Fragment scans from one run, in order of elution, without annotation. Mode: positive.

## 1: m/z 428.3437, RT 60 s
428.3379 / 100;
401.3379 / 13;
401.2571 / 16;
401.2083 / 34;
401.1836 / 23;
390.3004 / 45;
372.0580 / 14;
352.2939 / 20;
352.2271 / 11;
230.2489 / 11;
196.0386 / 40;
195.0364 / 36;
136.0614 / 10;
59.0630 / 56

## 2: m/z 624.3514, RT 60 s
624.3593 / 11;
610.3737 / 100;
446.3248 / 3;
184.0735 / 42

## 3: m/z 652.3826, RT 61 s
652.3829 / 100;
640.3812 / 16;
640.3389 / 1;
640.3149 / 1;
634.3694 / 4;
624.3592 / 9;
610.3729 / 39;
608.3978 / 1;
592.3217 / 1;
478.3336 / 2;
439.3065 / 1;
184.0727 / 38

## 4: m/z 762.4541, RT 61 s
762.4565 / 100;
744.4475 / 4;
744.3745 / 3;
724.4099 / 40;
706.4039 / 4;
702.4460 / 2;
702.3929 / 11;
702.3482 / 2;
666.3987 / 65;
652.3807 / 9;
648.3854 / 4;
610.3676 / 2;
313.2740 / 2;
184.0725 / 31

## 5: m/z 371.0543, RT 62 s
371.0563 / 87;
368.3147 / 29;
351.2899 / 39;
350.3094 / 46;
333.2798 / 47;
329.0089 / 30;
315.1406 / 14;
310.9984 / 17;
304.3023 / 32;
304.2277 / 53;
268.2656 / 25;
262.1796 / 13;
195.0359 / 100;
59.0635 / 19

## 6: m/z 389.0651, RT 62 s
389.0656 / 4;
371.0552 / 23;
329.0072 / 3;
304.2265 / 3;
195.0358 / 100;
116.9679 / 10

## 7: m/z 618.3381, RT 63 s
618.3378 / 100;
559.2680 / 17;
542.3276 / 37;
518.3934 / 3;
518.3235 / 40;
500.3129 / 4;
490.3582 / 31;
464.3407 / 10;
440.3592 / 8;
440.3344 / 19;
435.2709 / 10;
422.3257 / 4;
416.3419 / 5;
184.0732 / 26

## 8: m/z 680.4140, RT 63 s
680.4077 / 100;
662.4011 / 6;
618.3813 / 6;
618.3412 / 71;
618.1755 / 27;
559.2695 / 20;
559.1680 / 6;
542.3242 / 15;
518.3245 / 16;
490.3512 / 18;
464.3391 / 9;
440.3353 / 7;
435.2755 / 11;
184.0736 / 36

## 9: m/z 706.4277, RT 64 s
706.4296 / 100;
688.4160 / 3;
680.4122 / 31;
648.3920 / 3;
644.4331 / 4;
622.3698 / 3;
618.3430 / 20;
618.1818 / 6;
559.2653 / 4;
542.3301 / 3;
518.3255 / 5;
490.3615 / 4;
435.2711 / 3;
184.0731 / 35

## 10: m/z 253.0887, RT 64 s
253.0898 / 6;
195.0365 / 100;
134.9778 / 2;
116.9684 / 30;
59.0639 / 38

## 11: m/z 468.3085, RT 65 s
468.3073 / 21;
450.2965 / 3;
418.3446 / 55;
409.2441 / 3;
274.2742 / 100;
256.2615 / 6;
195.0353 / 4;
184.0725 / 11

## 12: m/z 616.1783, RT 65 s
616.1776 / 57;
596.3561 / 100;
557.1637 / 8;
475.3074 / 3;
184.0730 / 22

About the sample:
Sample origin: Rattus norvegicus
Preparation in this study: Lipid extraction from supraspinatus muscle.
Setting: left shoulder
Material: supraspinatus muscle
Health: rotator cuff tear
Time: 0 days after surgery
Study: Metabolomics Workbench ST000666 - GNPS - Rat Rotator Cuff Lipidomics
MassIVE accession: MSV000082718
